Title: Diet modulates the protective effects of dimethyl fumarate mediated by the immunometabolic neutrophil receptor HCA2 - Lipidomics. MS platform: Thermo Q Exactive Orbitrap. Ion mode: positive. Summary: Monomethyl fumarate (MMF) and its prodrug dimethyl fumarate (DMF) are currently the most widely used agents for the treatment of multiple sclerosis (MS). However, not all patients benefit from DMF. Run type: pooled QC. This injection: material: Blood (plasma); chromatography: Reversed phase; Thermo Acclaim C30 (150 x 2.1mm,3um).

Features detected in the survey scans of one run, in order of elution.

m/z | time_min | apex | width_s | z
660.665 | 19.02 | 3.4e5 | 8 | 1
700.656 | 19.02 | 3.0e5 | 12 | 1
1025.624 | 19.02 | 2.6e5 | 10 | -
1671.349 | 19.02 | 2.4e5 | 30 | -
1093.613 | 19.02 | 2.1e5 | 8 | -
934.758 | 19.02 | 2.1e5 | 32 | 1
444.928 | 19.02 | 2.0e5 | 38 | -
870.723 | 19.02 | 1.8e5 | 10 | -
822.585 | 19.02 | 1.7e5 | 8 | -
635.536 | 19.02 | 1.7e5 | 8 | -
711.567 | 19.05 | 7.2e5 | 12 | 1
941.721 | 19.05 | 6.1e5 | 12 | -
1106.870 | 19.05 | 1.7e5 | 20 | -
936.764 | 19.08 | 7.3e5 | 15 | 1
871.677 | 19.12 | 3.4e6 | 25 | 1
1350.370 | 19.12 | 2.3e6 | 11 | 1
1217.385 | 19.12 | 1.2e6 | 11 | 1
1216.385 | 19.12 | 8.4e5 | 11 | -
887.651 | 19.12 | 3.1e5 | 23 | 1
2035.549 | 19.12 | 3.1e5 | 9 | 1
865.689 | 19.12 | 3.0e5 | 13 | -
430.913 | 19.12 | 2.2e5 | 107 | -
747.588 | 19.12 | 2.0e5 | 9 | -
866.722 | 19.14 | 5.6e6 | 28 | 1
840.706 | 19.14 | 5.5e6 | 12 | 1
726.659 | 19.14 | 3.3e6 | 12 | 1
845.661 | 19.14 | 3.1e6 | 12 | 1
731.614 | 19.14 | 2.9e6 | 12 | 1
752.675 | 19.14 | 2.5e6 | 12 | 1
757.630 | 19.14 | 1.8e6 | 13 | 1
1772.395 | 19.14 | 6.3e5 | 9 | 1
481.424 | 19.14 | 4.4e5 | 9 | -
904.737 | 19.14 | 3.3e5 | 27 | -
854.722 | 19.14 | 3.2e5 | 25 | 1
860.734 | 19.14 | 3.2e5 | 23 | -
535.471 | 19.14 | 3.2e5 | 12 | 1
861.635 | 19.14 | 2.6e5 | 12 | 1
689.584 | 19.14 | 2.3e5 | 19 | -
634.875 | 19.14 | 1.9e5 | 35 | -
690.587 | 19.14 | 1.8e5 | 14 | -
989.697 | 19.19 | 5.4e6 | 14 | 1
1010.790 | 19.19 | 1.9e6 | 10 | 1
1874.442 | 19.19 | 1.5e6 | 12 | 1
1018.780 | 19.19 | 1.3e6 | 12 | 1
623.502 | 19.19 | 1.3e6 | 10 | -
1009.794 | 19.19 | 1.1e6 | 10 | -
1924.456 | 19.19 | 1.0e6 | 10 | 1
997.801 | 19.19 | 1.0e6 | 12 | -
960.776 | 19.19 | 9.7e5 | 17 | -
922.761 | 19.19 | 7.6e5 | 14 | -
509.455 | 19.19 | 7.1e5 | 12 | 1
930.752 | 19.19 | 6.9e5 | 15 | 1
917.797 | 19.19 | 5.2e5 | 40 | -
730.612 | 19.19 | 4.3e5 | 19 | -
621.487 | 19.19 | 4.2e5 | 24 | 1
1041.711 | 19.19 | 4.1e5 | 12 | 1
1132.885 | 19.19 | 3.9e5 | 26 | 1
935.709 | 19.19 | 3.5e5 | 16 | 1
927.720 | 19.19 | 3.3e5 | 14 | -
1044.794 | 19.19 | 3.0e5 | 12 | 1
1848.423 | 19.19 | 2.9e5 | 14 | 1
1127.671 | 19.19 | 2.7e5 | 16 | 1
1177.686 | 19.19 | 2.5e5 | 10 | -
923.612 | 19.19 | 2.5e5 | 14 | -
1632.331 | 19.19 | 2.1e5 | 12 | -
953.748 | 19.19 | 1.7e5 | 10 | -
1023.739 | 19.23 | 9.1e5 | 12 | 1
1798.409 | 19.23 | 4.2e5 | 14 | 1
803.635 | 19.23 | 3.0e5 | 9 | -
798.730 | 19.23 | 2.8e5 | 10 | -
798.680 | 19.23 | 2.7e5 | 8 | -
545.455 | 19.23 | 2.6e5 | 26 | -
1049.755 | 19.23 | 2.2e5 | 10 | 1
923.632 | 19.23 | 2.1e5 | 12 | -
824.743 | 19.23 | 1.9e5 | 16 | -
897.693 | 19.28 | 7.7e6 | 14 | 1
939.682 | 19.28 | 3.3e6 | 17 | 1
1824.426 | 19.28 | 8.8e5 | 16 | 1
913.667 | 19.28 | 8.1e5 | 14 | 1
783.646 | 19.28 | 6.9e5 | 17 | 1
571.471 | 19.28 | 5.9e5 | 20 | -
959.780 | 19.28 | 5.9e5 | 24 | -
863.650 | 19.28 | 3.5e5 | 29 | 1
687.567 | 19.28 | 2.9e5 | 9 | 1
1040.801 | 19.28 | 1.8e5 | 16 | -
778.690 | 19.31 | 1.1e6 | 18 | 1
889.667 | 19.31 | 1.1e6 | 10 | 1
917.720 | 19.31 | 8.0e5 | 9 | -
735.567 | 19.31 | 7.2e5 | 17 | 1
961.781 | 19.31 | 6.6e5 | 17 | -
891.706 | 19.31 | 4.3e5 | 18 | -
809.661 | 19.31 | 4.0e5 | 22 | 1
805.710 | 19.31 | 3.9e5 | 20 | 1
856.723 | 19.31 | 3.2e5 | 19 | -
784.865 | 19.31 | 1.7e5 | 31 | -
912.764 | 19.34 | 1.3e6 | 15 | 1
886.748 | 19.34 | 8.0e5 | 22 | 1
885.693 | 19.34 | 4.0e5 | 18 | 1
685.551 | 19.34 | 3.4e5 | 10 | -
724.716 | 19.34 | 1.7e5 | 10 | -
915.683 | 19.38 | 4.1e6 | 11 | 1
1025.754 | 19.38 | 2.0e6 | 13 | 1
716.877 | 19.38 | 2.2e5 | 40 | -
1826.441 | 19.40 | 7.5e6 | 11 | 1
1020.799 | 19.40 | 6.1e6 | 11 | 1
597.486 | 19.40 | 5.6e6 | 13 | 1
877.727 | 19.40 | 4.6e6 | 16 | 1
1800.425 | 19.40 | 1.9e6 | 13 | 1
936.777 | 19.40 | 1.7e6 | 13 | 1
935.779 | 19.40 | 1.6e6 | 8 | -
1850.441 | 19.40 | 1.5e6 | 8 | 1
880.738 | 19.40 | 1.3e6 | 18 | 1
830.722 | 19.40 | 1.1e6 | 21 | 1
890.781 | 19.40 | 9.7e5 | 15 | -
916.794 | 19.40 | 8.0e5 | 48 | -
804.707 | 19.40 | 7.5e5 | 20 | -
969.831 | 19.40 | 6.1e5 | 28 | 1
1103.670 | 19.40 | 5.1e5 | 8 | -
1796.472 | 19.40 | 4.9e5 | 8 | 1
864.763 | 19.40 | 3.9e5 | 10 | -
995.846 | 19.40 | 3.4e5 | 10 | -
759.571 | 19.40 | 2.2e5 | 30 | -
623.502 | 19.44 | 9.3e6 | 11 | 1
986.789 | 19.44 | 6.3e6 | 9 | 1
847.677 | 19.44 | 4.8e6 | 27 | 1
985.794 | 19.44 | 3.4e6 | 9 | -
1424.387 | 19.44 | 3.3e6 | 9 | 1
1017.712 | 19.44 | 2.8e6 | 11 | 1
1871.502 | 19.44 | 2.5e6 | 9 | 1
647.502 | 19.44 | 2.5e6 | 11 | 1
1821.484 | 19.44 | 1.5e6 | 9 | 1
974.806 | 19.44 | 1.4e6 | 11 | -
1153.684 | 19.44 | 1.2e6 | 11 | 1
929.749 | 19.44 | 1.2e6 | 9 | 1
882.777 | 19.44 | 1.1e6 | 9 | 1
956.766 | 19.44 | 1.1e6 | 13 | 1
1774.406 | 19.44 | 1.0e6 | 23 | 1
1291.402 | 19.44 | 9.8e5 | 11 | 1
1928.479 | 19.44 | 7.9e5 | 9 | -
1290.403 | 19.44 | 6.8e5 | 11 | -
1221.671 | 19.44 | 6.8e5 | 9 | -
1171.658 | 19.44 | 4.1e5 | 16 | -
1902.471 | 19.44 | 3.9e5 | 8 | 1
835.677 | 19.44 | 3.0e5 | 13 | -
826.700 | 19.44 | 2.9e5 | 10 | -
1239.646 | 19.44 | 2.6e5 | 8 | -
498.900 | 19.44 | 2.0e5 | 43 | -
925.785 | 19.44 | 1.9e5 | 15 | -
999.739 | 19.48 | 8.8e6 | 14 | 1
944.691 | 19.48 | 2.6e6 | 11 | -
1015.714 | 19.48 | 7.3e5 | 14 | 1
1698.380 | 19.53 | 8.3e6 | 10 | 1
1672.364 | 19.53 | 7.4e6 | 13 | 1
1722.378 | 19.53 | 1.1e6 | 12 | 1
1748.396 | 19.53 | 8.5e5 | 11 | 1
860.731 | 19.53 | 7.0e5 | 16 | -
595.471 | 19.53 | 5.8e5 | 16 | -
876.702 | 19.53 | 5.1e5 | 28 | -
493.424 | 19.56 | 7.4e6 | 13 | 1
1622.348 | 19.56 | 6.2e6 | 13 | 1
787.620 | 19.56 | 5.1e6 | 10 | 1
761.605 | 19.56 | 4.6e6 | 13 | 1
781.701 | 19.56 | 2.5e6 | 13 | 1
1596.333 | 19.56 | 2.4e6 | 10 | 1
1724.390 | 19.56 | 2.0e6 | 18 | 1
807.717 | 19.56 | 2.0e6 | 10 | -
1518.358 | 19.56 | 1.9e6 | 10 | -
808.713 | 19.56 | 1.9e6 | 10 | -
749.665 | 19.56 | 1.8e6 | 10 | -
369.351 | 19.56 | 1.5e6 | 13 | 1
949.594 | 19.56 | 8.5e5 | 16 | 1
852.714 | 19.56 | 7.9e5 | 10 | -
938.778 | 19.56 | 7.8e5 | 26 | -
872.749 | 19.56 | 6.0e5 | 16 | -
830.606 | 19.56 | 5.1e5 | 10 | -
439.377 | 19.61 | 4.7e6 | 10 | 1
577.518 | 19.61 | 2.8e6 | 13 | 1
1618.398 | 19.61 | 1.9e6 | 10 | 1
603.532 | 19.61 | 1.4e6 | 21 | -
711.568 | 19.61 | 8.1e5 | 18 | -
1572.333 | 19.65 | 7.9e6 | 13 | 1
856.737 | 19.65 | 4.6e6 | 13 | 1
1541.362 | 19.65 | 4.4e6 | 10 | 1
1567.379 | 19.65 | 2.7e6 | 11 | 1
1643.411 | 19.65 | 2.3e6 | 13 | 1
1669.421 | 19.65 | 1.4e6 | 15 | 1
861.693 | 19.65 | 9.4e5 | 15 | 1
775.679 | 19.65 | 8.0e5 | 11 | -
1771.471 | 19.65 | 7.1e5 | 27 | -
706.612 | 19.65 | 5.9e5 | 13 | -
1073.899 | 19.65 | 4.2e5 | 37 | -
1726.409 | 19.70 | 8.0e6 | 11 | 1
1700.391 | 19.70 | 7.6e6 | 21 | 1
1598.349 | 19.70 | 6.3e6 | 11 | 1
941.697 | 19.70 | 6.1e6 | 14 | 1
1624.360 | 19.70 | 4.9e6 | 21 | 1
932.768 | 19.70 | 4.8e6 | 16 | 1
602.521 | 19.70 | 4.5e6 | 14 | -
904.745 | 19.70 | 4.1e6 | 14 | 1
924.781 | 19.70 | 4.0e6 | 14 | -
